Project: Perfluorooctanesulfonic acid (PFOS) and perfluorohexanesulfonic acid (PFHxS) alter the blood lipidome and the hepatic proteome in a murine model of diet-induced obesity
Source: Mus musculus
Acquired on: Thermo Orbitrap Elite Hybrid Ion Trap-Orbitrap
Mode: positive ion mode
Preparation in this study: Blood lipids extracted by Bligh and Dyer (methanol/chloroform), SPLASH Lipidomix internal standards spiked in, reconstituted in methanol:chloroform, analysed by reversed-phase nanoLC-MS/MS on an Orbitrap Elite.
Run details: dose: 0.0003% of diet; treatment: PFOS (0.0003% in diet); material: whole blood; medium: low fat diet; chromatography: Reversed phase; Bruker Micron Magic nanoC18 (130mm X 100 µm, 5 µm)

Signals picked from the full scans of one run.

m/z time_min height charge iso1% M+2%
352.267 0.30 2.6e4 - - -
361.267 0.38 1.7e4 - - -
393.298 0.45 7.3e4 - - -
351.141 0.45 2.5e4 - - -
371.162 0.45 2.1e4 - - -
384.329 0.45 1.8e4 - - -
431.225 0.45 1.8e4 - - -
493.029 0.45 1.6e4 - - -
383.168 0.45 1.5e4 - - -
397.184 0.45 1.5e4 - - -
431.048 0.52 3.9e4 - - -
363.141 0.52 1.8e4 - - -
441.209 0.52 1.6e4 - - -
546.353 0.52 1.5e4 - - -
356.070 0.65 8.3e6 - - -
489.071 0.65 1.4e6 1 20 14
353.070 0.65 8.7e5 - - -
565.070 0.65 4.3e5 - - -
457.099 0.65 2.2e5 - - -
475.056 0.65 1.6e5 - - -
399.057 0.72 1.2e5 - - -
376.259 0.78 4.2e7 1 23 2
398.241 0.78 2.6e7 1 23 2
541.120 0.78 2.0e7 1 46 25
415.037 0.78 1.2e7 1 27 18
413.073 0.78 2.1e6 1 21 -
377.257 0.78 3.8e5 - - -
751.511 0.78 2.8e5 - - -
358.992 0.78 1.7e5 - - -
419.030 0.78 1.5e5 - - -
399.005 0.78 1.2e5 - - -
503.108 0.84 3.4e7 1 47 27
536.165 0.84 2.9e7 1 49 26
519.139 0.84 1.8e7 1 45 23
616.176 0.84 1.9e6 - - -
540.158 0.84 5.4e5 - - -
507.100 0.84 5.2e5 1 31 -
773.492 0.84 4.6e5 1 41 -
545.114 0.84 4.6e5 1 28 -
431.068 0.84 4.1e5 - - -
693.135 0.84 4.0e5 - - -
523.132 0.84 3.4e5 - - -
618.183 0.84 1.5e5 - - -
545.079 0.84 1.4e5 - - -
785.184 0.84 1.4e5 - - -
449.348 0.84 1.1e5 - - -
433.047 0.84 1.1e5 - - -
355.070 0.90 3.1e7 - - -
357.067 0.90 5.1e6 - - -
427.089 0.90 7.6e5 1 27 -
763.176 0.90 7.0e5 1 68 49
521.257 0.90 3.8e5 - - -
915.171 0.90 3.4e5 - - -
437.236 0.90 3.3e5 - - -
481.262 0.90 2.8e5 - - -
639.088 0.90 2.5e5 - - -
359.064 0.90 2.4e5 - - -
531.118 0.90 2.3e5 - - -
401.984 0.90 2.1e5 - - -
547.095 0.90 1.6e5 - - -
475.364 0.90 1.3e5 - - -
527.159 0.90 1.2e5 - - -
871.218 0.90 1.1e5 - - -
429.089 0.95 2.2e7 1 33 18
351.091 0.95 1.1e7 1 3 9
352.090 0.95 1.4e6 - - -
413.096 0.95 9.3e5 - - -
358.066 0.95 6.4e5 - - -
357.073 0.95 4.7e5 - - -
393.210 0.95 3.7e5 - - -
455.120 0.95 1.9e5 - - -
357.013 0.95 1.8e5 - - -
844.169 0.95 1.3e5 - - -
433.204 0.95 1.2e5 - - -
758.221 1.01 1.7e6 1 58 43
563.089 1.01 6.8e5 1 38 26
617.180 1.01 6.4e5 - - -
437.193 1.01 3.9e5 - - -
1335.342 1.01 2.6e5 - - -
695.132 1.01 1.9e5 - - -
681.134 1.01 1.9e5 - - -
1165.295 1.01 1.5e5 - - -
441.297 1.01 1.3e5 - - -
487.092 1.07 4.9e6 1 25 21
760.585 1.07 4.1e6 - - -
783.166 1.07 3.8e6 1 62 42
839.174 1.07 2.4e6 1 70 52
409.175 1.07 2.0e6 - - -
741.195 1.07 1.8e6 1 56 36
691.137 1.07 1.1e6 1 57 -
931.203 1.07 8.8e5 1 76 68
786.600 1.07 6.8e5 - - -
735.572 1.07 6.7e5 - - -
447.099 1.07 6.1e5 - - -
779.209 1.07 4.3e5 1 68 -
617.118 1.07 4.1e5 - - -
609.309 1.07 4.0e5 - - -
565.282 1.07 3.8e5 1 37 -
762.590 1.07 3.6e5 - - -
778.211 1.07 3.6e5 - - -
